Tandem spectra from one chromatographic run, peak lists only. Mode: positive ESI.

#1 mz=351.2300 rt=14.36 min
idx                    m/z                    Relative intensity (%)
1                      295.0325               100
2                      333.2809               100
3                      319.2274               89
4                      259.0771               64
5                      175.0162               39
6                      263.1656               35
7                      187.9845               34
8                      305.2849               32
9                      193.9972               30
10                     330.1510               29
11                     99.0719                28
12                     114.9779               26
13                     216.1763               25

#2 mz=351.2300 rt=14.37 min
idx                    m/z                    Relative intensity (%)
1                      319.2327               100
2                      333.2589               95
3                      277.1430               25
4                      295.1337               21
5                      334.2816               17
6                      279.3038               14
7                      291.2054               11
8                      323.3088               11
9                      175.0499               8
10                     101.0701               7
11                     305.3598               5
12                     307.3144               5
13                     259.1500               5
14                     275.2789               4
15                     301.3275               4
16                     261.3111               4
17                     223.2328               4
18                     278.0160               3
19                     309.2372               3
20                     273.2099               3
21                     218.0946               3
22                     195.2060               3

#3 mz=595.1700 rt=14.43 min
idx                    m/z                    Relative intensity (%)
1                      539.1703               100
2                      565.2303               17
3                      407.0603               8
4                      539.8607               4
5                      509.1867               3
6                      481.2708               2
7                      393.1492               1

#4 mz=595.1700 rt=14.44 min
idx                    m/z                    Relative intensity (%)
1                      539.1540               100
2                      565.1949               18
3                      407.0482               9
4                      509.1266               4
5                      539.9404               4
6                      481.2361               2
7                      393.1117               1

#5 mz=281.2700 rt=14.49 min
idx                    m/z                    Relative intensity (%)
1                      264.2073               100
2                      246.2054               43
3                      263.2527               13
4                      245.2383               4
5                      166.1170               3
6                      180.1447               2
7                      222.2634               2
8                      185.2218               2
9                      156.1481               2
10                     165.1082               2
11                     170.1728               2
12                     211.1808               1
13                     199.2344               1
14                     171.1388               1
15                     157.1733               1
16                     150.1357               1
17                     128.0394               1
18                     176.1818               1
19                     152.1078               1
20                     149.1238               1
21                     183.0929               1
22                     184.2182               1

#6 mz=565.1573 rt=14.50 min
idx                    m/z                    Relative intensity (%)
1                      509.1342               100
2                      116.9035               14
3                      309.2587               14
4                      281.2883               11
5                      547.3979               6
6                      495.1672               5
7                      548.4186               4
8                      327.3464               3
9                      299.2845               3
10                     453.2120               3
11                     241.1719               2
12                     310.3376               2
13                     271.1799               2
14                     451.1925               1
15                     371.2239               1
16                     282.2762               1
17                     389.0861               1

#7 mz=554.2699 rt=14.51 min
idx                    m/z                    Relative intensity (%)
1                      453.1409               100
2                      499.1120               60
3                      498.4546               43
4                      452.3018               36
5                      536.3065               33
6                      537.2288               23
7                      481.2437               16
8                      545.8752               15
9                      497.4539               15
10                     423.0375               11
11                     396.1237               9
12                     454.2277               8
13                     239.1042               7
14                     480.2355               6
15                     491.4551               5
16                     494.3966               5
17                     496.2997               5
18                     355.2375               4
19                     519.3625               4
20                     337.3585               3
21                     371.2135               3
22                     493.0590               3

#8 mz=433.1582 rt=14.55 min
idx                    m/z                    Relative intensity (%)
1                      377.0549               100
2                      320.9395               57
3                      279.0415               26
4                      322.8827               16
5                      244.9265               11
6                      222.9701               10
7                      335.2032               8
8                      215.1418               6
9                      415.2370               6
10                     159.0631               4
11                     226.9044               3
12                     321.9148               3
13                     378.0365               3
14                     318.9529               3
15                     210.8393               3
16                     387.2431               2
17                     320.3279               2
18                     208.9716               2
19                     416.2280               2
20                     271.1656               1
21                     187.1483               1
22                     147.0108               1

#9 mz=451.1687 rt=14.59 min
idx                    m/z                    Relative intensity (%)
1                      395.1273               100
2                      387.2194               15
3                      433.2070               15
4                      395.7607               4
5                      394.2330               3
6                      331.1336               1
7                      244.9478               1

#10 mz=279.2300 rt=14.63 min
idx                    m/z                    Relative intensity (%)
1                      261.2053               100
2                      127.0765               37
3                      243.1766               31
4                      135.0822               24
5                      262.1965               16
6                      153.1355               14
7                      233.2135               13
8                      109.0982               13
9                      123.1056               13
10                     137.0879               12
11                     223.1263               11
12                     165.1618               11
13                     209.2305               9
14                     151.1784               8
15                     195.1555               8
16                     244.1818               7
17                     163.1740               7
18                     81.0877                7
19                     179.1952               7
20                     177.1145               7
21                     149.1514               6
22                     181.1590               6

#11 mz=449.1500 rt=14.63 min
idx                    m/z                    Relative intensity (%)
1                      393.0896               100
2                      449.1527               75
3                      337.0263               33
4                      260.9945               32
5                      147.1180               4
6                      403.2302               2
7                      189.1654               2
8                      357.2249               1

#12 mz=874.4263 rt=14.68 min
idx                    m/z                    Relative intensity (%)
1                      595.2310               100
2                      539.1224               53
3                      280.2028               49
4                      263.1931               17
5                      565.2182               16
6                      245.2340               13
7                      457.2903               4
8                      426.4593               3
9                      596.3309               3
10                     458.3255               3
11                     857.3293               2
12                     508.9499               2
13                     540.0978               2
14                     822.2234               2
15                     393.1432               1
16                     577.3040               1
17                     402.4308               1
18                     179.1294               1
19                     766.3938               1
20                     793.2294               1
21                     181.0719               1
22                     680.3372               1

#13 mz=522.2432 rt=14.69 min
idx                    m/z                    Relative intensity (%)
1                      449.1757               100
2                      505.1947               39
3                      504.3489               11
4                      466.2607               9
5                      303.2254               3
6                      480.3391               3
7                      477.3149               3
8                      513.9747               2
9                      450.4324               2
10                     464.4990               1
11                     305.2297               1
12                     459.2357               1

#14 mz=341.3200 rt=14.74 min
idx                    m/z                    Relative intensity (%)
1                      296.1910               100
2                      324.1830               14
3                      281.2170               13
4                      323.2390               11
5                      299.2053               7
6                      297.1359               4
7                      293.1770               4
8                      309.1891               4
9                      278.2175               4
10                     325.2882               3
11                     295.2957               3
12                     263.2852               3
13                     269.0965               2
14                     211.2049               2
15                     294.1454               1
16                     282.1140               1
17                     277.3037               1
18                     209.2169               1

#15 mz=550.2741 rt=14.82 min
idx                    m/z                    Relative intensity (%)
1                      449.1519               100
2                      393.0896               99
3                      337.0265               17
4                      260.9939               16
5                      433.1632               2
6                      123.9260               2
7                      205.2147               2
8                      234.9952               2
9                      254.1265               2
10                     199.9413               2
11                     244.9688               1

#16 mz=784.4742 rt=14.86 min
idx                    m/z                    Relative intensity (%)
1                      368.2110               100
2                      728.5754               34
3                      767.3538               22
4                      766.2803               14
5                      727.8420               14
6                      369.1888               9
7                      749.3186               6
8                      726.5696               5
9                      487.2408               4
10                     775.5537               3
11                     558.9416               3
12                     713.2926               3
13                     505.3782               3
14                     653.2673               3
15                     279.1969               2
16                     438.9392               2
17                     741.3934               2
18                     503.4530               2
19                     468.4127               2
20                     677.2504               2
21                     740.3673               2
22                     486.1706               2

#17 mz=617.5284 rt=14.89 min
idx                    m/z                    Relative intensity (%)
1                      320.2437               100
2                      599.5529               35
3                      600.4413               30
4                      581.5376               17
5                      319.3596               9
6                      605.7841               7
7                      590.5004               7
8                      459.3347               6
9                      460.3964               5
10                     574.1652               5
11                     608.8423               5
12                     522.8100               4
13                     591.1045               4
14                     338.1034               4
15                     576.4985               3
16                     504.3469               3
17                     377.3373               3
18                     543.2860               3
19                     484.3290               3
20                     387.1732               3
21                     359.3166               3
22                     195.0282               3

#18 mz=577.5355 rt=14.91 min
idx                    m/z                    Relative intensity (%)
1                      559.4127               100
2                      560.4907               49
3                      467.2799               32
4                      542.4321               30
5                      545.3329               28
6                      519.3126               26
7                      561.1816               23
8                      569.2665               19
9                      517.5179               16
10                     505.4348               14
11                     566.2520               14
12                     280.2505               13
13                     433.3289               11
14                     435.3793               10
15                     347.1131               10
16                     477.7279               10
17                     570.5501               10
18                     514.3866               8
19                     148.9885               8
20                     521.2540               8
21                     344.3817               7
22                     525.1306               7

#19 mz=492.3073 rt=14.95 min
idx                    m/z                    Relative intensity (%)
1                      194.9263               100
2                      474.3273               24
3                      475.2792               13
4                      282.2013               4
5                      436.1913               3
6                      434.2578               3
7                      435.2169               3
8                      376.0605               3
9                      447.2493               3
10                     195.8399               3
11                     432.2475               2
12                     457.4033               2
13                     116.9689               2
14                     285.9844               2
15                     337.2960               2
16                     419.1416               2
17                     197.1059               2
18                     381.3168               2
19                     269.2828               2
20                     224.8713               1
21                     490.2582               1
22                     450.5382               1

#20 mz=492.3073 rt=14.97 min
idx                    m/z                    Relative intensity (%)
1                      194.9725               100
2                      474.3124               20
3                      447.3040               15
4                      475.3343               10
5                      483.7208               5
6                      436.1402               4
7                      429.3043               4
8                      282.2929               3
9                      285.9971               3
10                     117.0392               3
11                     420.3700               2
12                     464.7835               2
13                     228.1388               2
14                     394.4037               2
15                     392.9733               2
16                     432.4371               2
17                     305.7859               2
18                     196.0741               2
19                     457.3259               2
20                     433.2935               2
21                     197.0155               2
22                     465.8308               2

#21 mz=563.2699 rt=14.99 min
idx                    m/z                    Relative intensity (%)
1                      518.2999               100
2                      545.3982               45
3                      546.4816               20
4                      507.3209               20
5                      369.2728               16
6                      517.3927               8
7                      531.2524               7
8                      543.3103               7
9                      535.4086               6
10                     465.0948               6
11                     407.4157               6
12                     527.3800               5
13                     462.3037               4
14                     489.4847               4
15                     479.3671               4
16                     307.2383               4
17                     124.0642               4
18                     386.1382               3
19                     521.4520               3
20                     478.0480               3
21                     387.2591               3
22                     505.4191               3

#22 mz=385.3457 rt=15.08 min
idx                    m/z                    Relative intensity (%)
1                      280.2408               100
2                      367.3069               36
3                      313.2590               12
4                      88.0647                10
5                      329.1680               7
6                      369.3203               6
7                      325.2441               5
8                      368.2736               5
9                      343.2593               4
10                     376.4384               4
11                     340.3487               3
12                     298.3344               3
13                     297.2017               3
14                     199.2077               3
15                     332.2602               3
16                     349.0733               3
17                     241.1855               3
18                     281.2801               3
19                     357.1932               2
20                     195.1263               2
21                     350.2119               2
22                     353.3380               2

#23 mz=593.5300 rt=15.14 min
idx                    m/z                    Relative intensity (%)
1                      309.2915               100
2                      417.1799               91
3                      327.3358               32
4                      310.2599               26
5                      575.4576               20
6                      178.1147               15
7                      576.2072               11
8                      577.2699               10
9                      548.0761               9
10                     566.2963               8
11                     451.3295               7
12                     132.0420               5
13                     584.7463               5
14                     328.0491               5
15                     535.4908               4
16                     537.2972               4
17                     558.1733               3
18                     130.0058               3
19                     239.2273               3
20                     449.2141               3
21                     585.7709               2
22                     572.9440               2

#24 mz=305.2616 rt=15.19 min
idx                    m/z                    Relative intensity (%)
1                      305.2618               100
2                      287.2900               61
3                      151.0763               39
4                      288.2241               22
5                      179.0386               20
6                      277.3157               10
7                      233.1528               8
8                      249.2266               7
9                      245.2564               7
10                     269.3183               6
11                     259.2523               5
12                     243.2439               5
13                     193.1102               4
14                     263.2683               4
15                     133.0671               4
16                     231.1613               3
17                     205.1840               3
18                     217.2439               3
19                     207.2519               3
20                     247.1501               2
21                     213.2637               2
22                     191.2336               2

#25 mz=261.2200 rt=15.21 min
idx                    m/z                    Relative intensity (%)
1                      243.1707               100
2                      163.0813               20
3                      149.0569               11
4                      135.0316               10
5                      177.1791               10
6                      233.1370               8
7                      187.1566               6
8                      147.0917               6
9                      153.1534               6
10                     161.1400               5
11                     215.2077               5
12                     201.1238               5
13                     173.1702               4
14                     121.0834               4
15                     159.1692               4
16                     133.1001               4
17                     189.1939               4
18                     145.0363               3
19                     219.2209               3
20                     175.1337               3
21                     109.1186               3
22                     95.0702                3

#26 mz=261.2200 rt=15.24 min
idx                    m/z                    Relative intensity (%)
1                      243.1574               100
2                      163.0898               21
3                      149.0685               15
4                      233.1976               9
5                      173.0806               9
6                      161.0553               8
7                      177.1076               8
8                      135.0907               8
9                      153.0399               8
10                     147.0753               8
11                     187.1203               7
12                     159.0385               6
13                     175.1472               4
14                     179.1344               3
15                     219.1208               3
16                     215.0936               3
17                     201.1758               3
18                     121.1469               3
19                     133.0381               3
20                     109.0645               3
21                     165.1338               3
22                     95.1320                2

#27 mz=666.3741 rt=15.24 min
idx                    m/z                    Relative intensity (%)
1                      621.3151               100
2                      509.1891               40
3                      565.2525               17
4                      335.1797               11
5                      279.1169               8
6                      271.2075               6
7                      453.1259               5
8                      433.1585               4
9                      223.0545               3
10                     215.1453               2
11                     243.1761               1
12                     241.1939               1

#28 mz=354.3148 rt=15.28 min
idx                    m/z                    Relative intensity (%)
1                      318.3444               100
2                      103.0845               45
3                      336.6660               44
4                      337.3242               31
5                      335.8706               24
6                      266.9731               21
7                      175.0642               13
8                      279.8865               12
9                      319.6739               8
10                     291.3374               8
11                     281.1241               7
12                     278.1906               6
13                     282.9881               6
14                     294.3605               6
15                     309.2417               6
16                     216.2597               6
17                     261.3079               5
18                     300.2873               4
19                     322.0974               4
20                     295.0934               3
21                     155.1216               3
22                     307.3607               3

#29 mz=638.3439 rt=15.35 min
idx                    m/z                    Relative intensity (%)
1                      582.2501               100
2                      268.0389               75
3                      526.1872               55
4                      286.0499               47
5                      393.0886               34
6                      337.0260               28
7                      394.0912               26
8                      525.1849               20
9                      222.0522               19
10                     447.1712               19
11                     338.0293               16
12                     470.1241               13
13                     581.2472               11
14                     101.0602               9
15                     469.1211               9
16                     254.0236               9
17                     360.8520               6
18                     129.9622               6
19                     517.3760               6
20                     212.7934               6
21                     98.9183                6
22                     357.8274               5

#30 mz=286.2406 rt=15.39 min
idx                    m/z                    Relative intensity (%)
1                      269.2236               100
2                      244.2834               29
3                      268.2428               26
4                      251.1789               8
5                      177.1101               5
6                      254.2839               4
7                      233.2225               3
8                      214.2161               2
9                      226.2776               2
10                     231.2204               2
11                     204.2050               1
12                     224.9823               1
13                     270.8205               1
14                     175.0998               1

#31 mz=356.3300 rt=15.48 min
idx                    m/z                    Relative intensity (%)
1                      338.3954               100
2                      284.2029               82
3                      318.3025               46
4                      311.2778               28
5                      238.2200               21
6                      283.1474               19
7                      339.3366               19
8                      297.3401               15
9                      310.2266               15
10                     326.1729               11
11                     237.1778               10
12                     268.1344               10
13                     293.2538               8
14                     314.2469               8
15                     269.0606               8
16                     265.2466               7
17                     292.2769               7
18                     267.0262               7
19                     280.2334               6
20                     209.2289               6
21                     258.2422               6
22                     324.3511               5

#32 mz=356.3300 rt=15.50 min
idx                    m/z                    Relative intensity (%)
1                      338.2851               100
2                      284.1934               71
3                      318.2760               48
4                      311.2897               36
5                      268.1046               26
6                      339.2153               26
7                      283.3270               23
8                      238.2722               17
9                      293.2232               13
10                     266.2907               13
11                     297.2196               12
12                     320.3157               11
13                     265.2998               11
14                     296.2559               11
15                     326.0791               10
16                     310.3469               9
17                     216.0927               7
18                     269.0299               7
19                     244.3052               7
20                     212.0141               6
21                     302.2765               6
22                     285.2107               6

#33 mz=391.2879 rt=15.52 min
idx                    m/z                    Relative intensity (%)
1                      359.1277               100
2                      148.9338               25
3                      279.1166               24
4                      373.2392               24
5                      357.1762               9
6                      358.1821               8
7                      335.2542               7
8                      374.2170               7
9                      167.0177               5
10                     261.0322               4
11                     355.9942               3
12                     345.3968               3
13                     360.1107               3
14                     332.2865               3
15                     331.1160               3
16                     261.9881               2
17                     293.1279               2
18                     297.2347               2
19                     170.9805               2
20                     363.2079               2
21                     346.2931               2
22                     299.2874               2

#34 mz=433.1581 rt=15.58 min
idx                    m/z                    Relative intensity (%)
1                      377.0464               100
2                      320.9839               38
3                      279.1014               34
4                      244.9847               13
5                      215.1165               11
6                      416.2948               11
7                      222.9911               9
8                      387.1718               8
9                      415.1679               8
10                     335.1787               7
11                     322.9597               4
12                     227.0357               4
13                     159.0304               3
14                     378.0676               2
15                     398.3828               2
16                     147.0651               2
17                     373.2406               2
18                     271.2234               1
19                     225.0950               1
20                     388.2167               1
21                     414.4467               1
22                     193.1044               1

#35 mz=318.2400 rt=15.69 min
idx                    m/z                    Relative intensity (%)
1                      302.2696               100
2                      300.1488               21
3                      301.3286               12
4                      286.3212               12
5                      120.1572               4
6                      273.2857               3

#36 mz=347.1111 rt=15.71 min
idx                    m/z                    Relative intensity (%)
1                      196.9415               100
2                      290.9851               83
3                      190.9398               57
4                      246.9786               56
5                      329.2186               30
6                      180.9906               16
7                      83.0704                16
8                      311.2726               7
9                      301.2216               4
10                     315.2614               3
11                     287.2324               3
12                     330.2200               3
13                     243.0749               2
14                     175.2205               2
15                     269.2214               2
16                     259.2699               2
17                     305.3564               2
18                     292.0551               1
19                     264.0779               1
20                     254.8357               1
21                     108.1014               1
22                     317.1593               1

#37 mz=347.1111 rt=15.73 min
idx                    m/z                    Relative intensity (%)
1                      196.9601               100
2                      291.0239               81
3                      247.0023               53
4                      190.9453               48
5                      329.2510               26
6                      83.0648                18
7                      181.0290               14
8                      347.1109               5
9                      301.2740               5
10                     330.3335               5
11                     311.2759               5
12                     315.2495               4
13                     319.2645               3
14                     303.1806               3
15                     191.7721               3
16                     287.1780               2
17                     275.1624               2
18                     163.0723               2
19                     221.2152               2
20                     269.1311               2
21                     249.1911               2
22                     174.9839               2

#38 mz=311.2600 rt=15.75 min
idx                    m/z                    Relative intensity (%)
1                      239.1481               100
2                      293.1835               25
3                      221.1098               13
4                      257.1086               10
5                      203.1105               5
6                      275.2453               3
7                      265.2703               2
8                      247.2048               1
9                      294.1791               1
10                     279.2207               1

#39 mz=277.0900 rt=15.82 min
idx                    m/z                    Relative intensity (%)
1                      193.0117               100
2                      259.1084               78
3                      233.0455               57
4                      249.0735               24
5                      221.0251               20
6                      231.0342               10
7                      203.0664               9
8                      260.1042               8
9                      235.1320               8
10                     241.1484               6
11                     209.1256               4
12                     133.1091               4
13                     149.1695               3
14                     205.1809               3
15                     242.2393               2
16                     179.1336               2
17                     193.9226               2
18                     161.1283               2
19                     258.2762               2
20                     201.1566               1
21                     147.1256               1
22                     163.0950               1

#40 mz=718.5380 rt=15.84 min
idx                    m/z                    Relative intensity (%)
1                      347.1210               100
2                      405.2784               68
3                      231.1226               68
4                      289.1910               58
5                      637.4728               52
6                      654.5526               40
7                      271.1784               40
8                      291.1571               33
9                      173.0117               32
10                     233.1280               29
11                     175.0677               27
12                     463.3302               25
13                     701.4423               23
14                     579.4769               18
15                     686.5824               16
16                     700.5779               16
17                     523.3110               15
18                     521.2754               14
19                     407.3053               14
20                     349.3405               14
21                     329.1548               12
22                     503.3477               11

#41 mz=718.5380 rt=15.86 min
idx                    m/z                    Relative intensity (%)
1                      347.2466               100
2                      405.3268               79
3                      289.1308               52
4                      654.6124               52
5                      231.1481               48
6                      271.0891               41
7                      637.4888               33
8                      407.2164               27
9                      291.2322               25
10                     521.3651               24
11                     463.4163               21
12                     701.0127               21
13                     175.1207               20
14                     329.3181               20
15                     173.1310               20
16                     579.5999               19
17                     233.2205               19
18                     349.3619               18
19                     700.2288               14
20                     686.7863               14
21                     636.6844               12
22                     217.2098               11

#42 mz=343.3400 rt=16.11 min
idx                    m/z                    Relative intensity (%)
1                      195.1398               100
2                      325.2173               70
3                      139.0759               68
4                      313.0037               61
5                      163.1527               38
6                      305.0979               35
7                      161.8886               34

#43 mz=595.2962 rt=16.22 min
idx                    m/z                    Relative intensity (%)
1                      117.0109               100
2                      407.0086               87
3                      311.3153               35
4                      328.3423               22
5                      502.1059               22
6                      539.1537               21
7                      310.3123               19
8                      108.0449               15
9                      327.3389               14
10                     565.1549               13
11                     393.0928               12
12                     539.0986               11
13                     312.3184               8
14                     538.1389               8
15                     309.3266               7
16                     146.0614               7
17                     509.1023               7
18                     583.5964               6
19                     147.0635               6
20                     382.9622               6
21                     487.4906               6
22                     263.7679               6

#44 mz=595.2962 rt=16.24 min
idx                    m/z                    Relative intensity (%)
1                      539.1837               100
2                      309.3343               12
3                      310.2862               11
4                      565.3121               9
5                      509.1243               6
6                      327.3892               5
7                      537.6912               5
8                      577.8220               4
9                      407.0614               4
10                     576.8810               3
11                     311.3713               3
12                     328.3893               3
13                     539.9699               2
14                     502.1867               2
15                     519.5991               2
16                     586.2390               2
17                     418.4498               2
18                     587.0526               1
19                     393.1277               1
20                     560.3650               1
21                     449.4190               1
22                     461.0020               1

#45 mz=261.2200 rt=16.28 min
idx                    m/z                    Relative intensity (%)
1                      243.1757               100
2                      163.1424               26
3                      149.0680               13
4                      135.0736               11
5                      153.0658               10
6                      233.2064               9
7                      177.1980               8
8                      173.1092               7
9                      187.1726               7
10                     147.0481               6
11                     161.1581               6
12                     215.1628               6
13                     121.1111               5
14                     175.2184               4
15                     205.1556               4
16                     145.1387               4
17                     201.1729               3
18                     189.1916               3
19                     159.1151               3
20                     191.1765               3
21                     137.0517               3
22                     219.2195               2

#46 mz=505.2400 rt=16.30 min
idx                    m/z                    Relative intensity (%)
1                      505.2437               100
2                      449.1804               56
3                      217.1007               47
4                      218.1040               42
5                      448.1765               25
6                      219.1052               20
7                      369.1854               16
8                      355.1968               12
9                      354.1933               8
10                     313.1218               7
11                     108.0453               5
12                     181.0273               5
13                     353.1911               4
14                     165.0322               3
15                     149.0372               3
16                     135.1178               3
17                     373.2083               3
18                     283.1115               2
19                     299.1339               2
20                     298.1309               2
21                     447.1730               2
22                     316.1421               2

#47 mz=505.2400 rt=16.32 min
idx                    m/z                    Relative intensity (%)
1                      449.1873               100
2                      448.1942               32
3                      369.1813               7
4                      218.1081               6
5                      450.1103               5
6                      217.0452               4
7                      355.2252               4
8                      447.1932               4
9                      354.1200               3
10                     219.1529               3
11                     487.3223               3
12                     488.3755               2
13                     373.2702               1

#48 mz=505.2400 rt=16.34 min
idx                    m/z                    Relative intensity (%)
1                      449.1924               100
2                      448.1913               30
3                      355.2054               6
4                      450.1584               6
5                      217.0255               5
6                      369.2426               5
7                      488.2673               5
8                      447.2277               4
9                      487.4627               3
10                     219.0289               3
11                     218.0688               2
12                     354.2591               2
13                     353.2412               1
14                     496.9401               1
15                     313.2051               1

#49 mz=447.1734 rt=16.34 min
idx                    m/z                    Relative intensity (%)
1                      447.1724               100
2                      217.1006               98
3                      297.1273               33
4                      418.1656               26
5                      315.1384               8
6                      336.1831               8
7                      280.1200               8
8                      362.1029               8
9                      391.1111               7
10                     149.0374               6
11                     272.2113               6
12                     241.0643               6
13                     135.1176               5
14                     216.1479               4
15                     306.0397               3
16                     361.1003               3
17                     279.1169               3
18                     165.0321               2
19                     235.1113               2
20                     305.0359               2
21                     353.1909               2
22                     241.0041               2

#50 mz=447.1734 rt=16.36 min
idx                    m/z                    Relative intensity (%)
1                      418.1447               100
2                      217.0448               21
3                      391.1378               15
4                      242.1219               14
5                      362.1516               13
6                      297.0724               12
7                      336.1741               11
8                      417.2325               9
9                      431.1838               6
10                     354.2230               6
11                     429.2862               5
12                     361.1602               5
13                     430.2688               3
14                     353.2263               3
15                     419.1379               3
16                     438.6844               3
17                     315.1293               3
18                     383.2482               2
19                     241.1760               2
20                     390.2900               2
21                     272.2390               2
22                     387.3273               2

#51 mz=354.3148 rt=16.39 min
idx                    m/z                    Relative intensity (%)
1                      103.0553               100
2                      336.3510               79
3                      337.3394               69
4                      175.1552               63
5                      280.3081               34
6                      282.1578               29
7                      318.3220               27
8                      266.9955               24
9                      281.3089               23
10                     322.3144               14
11                     297.1840               13
12                     296.2739               13
13                     307.2742               11
14                     309.1412               11
15                     180.9578               11
16                     225.0947               10
17                     278.1972               7
18                     192.1540               6
19                     320.2733               6
20                     284.0923               6
21                     319.1724               6
22                     313.1705               5

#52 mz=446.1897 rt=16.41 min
idx                    m/z                    Relative intensity (%)
1                      417.1417               100
2                      241.1941               14
3                      361.0886               14
4                      335.1803               12
5                      353.1943               8
6                      417.7913               5
7                      390.1589               3
8                      382.2225               2
9                      271.1801               2
10                     279.1427               2
11                     430.1111               2
12                     297.1322               2

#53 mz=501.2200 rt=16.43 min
idx                    m/z                    Relative intensity (%)
1                      501.2230               100
2                      445.1581               61
3                      377.0947               10
4                      433.1580               4
5                      313.0627               3
6                      371.1440               3
7                      427.2066               2
8                      321.0316               2
9                      117.0110               1
10                     483.2693               1
11                     347.0833               1
12                     389.0958               1

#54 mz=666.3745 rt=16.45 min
idx                    m/z                    Relative intensity (%)
1                      621.3152               100
2                      509.1891               55
3                      433.1576               33
4                      453.1266               26
5                      279.1165               22
6                      223.0538               20
7                      271.2081               14
8                      335.1789               8
9                      565.2536               7
10                     215.1444               7
11                     377.0952               7
12                     147.1182               4
13                     397.0624               3
14                     213.1645               3
15                     159.0813               3
16                     321.0285               3
17                     295.1119               3
18                     243.1768               2
19                     297.1280               2
20                     241.0644               2
21                     244.9986               2
22                     239.0481               1

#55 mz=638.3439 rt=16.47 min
idx                    m/z                    Relative intensity (%)
1                      582.2507               100
2                      526.1877               25
3                      581.2489               14
4                      393.0869               9
5                      525.1846               9
6                      268.0377               9
7                      394.0923               7
8                      286.0504               6
9                      447.1732               6
10                     337.0264               3
11                     513.9173               3
12                     432.0781               3
13                     141.8246               3
14                     397.7511               2
15                     105.8788               2
16                     258.9540               2
17                     450.1010               2
18                     261.8171               2
19                     184.7875               2

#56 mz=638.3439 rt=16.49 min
idx                    m/z                    Relative intensity (%)
1                      582.2799               100
2                      621.4305               17
3                      581.1740               11
4                      447.1869               9
5                      432.1774               8
6                      620.4193               7
7                      583.3054               6
8                      638.3411               6
9                      593.5977               4
10                     526.2937               3
11                     603.4802               2
12                     595.3345               2
13                     575.1328               2
14                     510.1097               2
15                     606.3044               1
16                     548.3551               1
17                     602.6627               1
18                     553.2079               1
19                     520.4854               1
20                     577.7973               1
21                     596.3058               1
22                     531.3226               1

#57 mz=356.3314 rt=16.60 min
idx                    m/z                    Relative intensity (%)
1                      286.0123               100
2                      356.3335               92
3                      285.0120               66
4                      287.0091               42
5                      108.0456               30
6                      318.2411               25
7                      342.1029               24
8                      103.0746               23
9                      208.9537               20
10                     122.9881               18
11                     119.9099               17
12                     108.0614               17
13                     338.2197               17
14                     119.0419               17
15                     152.0032               16
16                     156.1733               16

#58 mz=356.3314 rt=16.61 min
idx                    m/z                    Relative intensity (%)
1                      338.3678               100
2                      311.2222               83
3                      339.2063               78
4                      268.0637               42
5                      300.2708               34
6                      313.1650               34
7                      296.2057               25
8                      297.2542               22
9                      326.1050               15
10                     256.2195               14
11                     315.3135               14
12                     318.2773               13
13                     328.2752               13
14                     340.3376               11
15                     266.9984               10
16                     301.1140               10
17                     324.1964               9
18                     320.1959               8
19                     314.2527               8
20                     255.2573               7
21                     321.2259               6
22                     306.2943               6

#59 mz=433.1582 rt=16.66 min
idx                    m/z                    Relative intensity (%)
1                      377.1139               100
2                      321.0043               47
3                      279.0787               33
4                      244.9757               15
5                      322.9355               12
6                      215.1452               11
7                      223.0066               8
8                      335.2509               8
9                      416.2802               6
10                     415.2657               6
11                     378.0061               5
12                     321.7690               3
13                     159.0597               2
14                     187.1307               2
15                     271.2912               2
16                     147.1009               2
17                     227.0665               2
18                     387.3311               2
19                     318.9873               1
20                     193.0658               1
21                     388.4142               1
22                     373.3393               1

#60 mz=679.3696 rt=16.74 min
idx                    m/z                    Relative intensity (%)
1                      662.3900               100
2                      661.4905               35
3                      627.8726               23
4                      574.4777               16
5                      643.1933               15
6                      595.3518               15
7                      611.8548               14
8                      603.3576               14
9                      542.0073               13
10                     593.1208               12
11                     648.1898               12
12                     307.2614               11
13                     322.2992               10
14                     584.9388               10
15                     390.3232               10
16                     644.4577               10
17                     670.2803               10
18                     264.1208               10
19                     549.4119               9
20                     619.1174               9
21                     591.5284               9
22                     345.3094               9

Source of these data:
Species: Mus musculus
Mass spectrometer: LTQ Orbitrap Velos
Preparation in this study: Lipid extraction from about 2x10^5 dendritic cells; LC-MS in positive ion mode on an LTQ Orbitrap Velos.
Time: 24 h
Method: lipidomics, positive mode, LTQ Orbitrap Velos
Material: dendritic cells
Treatment: West Nile virus wild type (WNV-NY)
Study: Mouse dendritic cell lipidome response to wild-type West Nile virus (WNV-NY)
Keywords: omics, proteomics, West Nile virus
Accession: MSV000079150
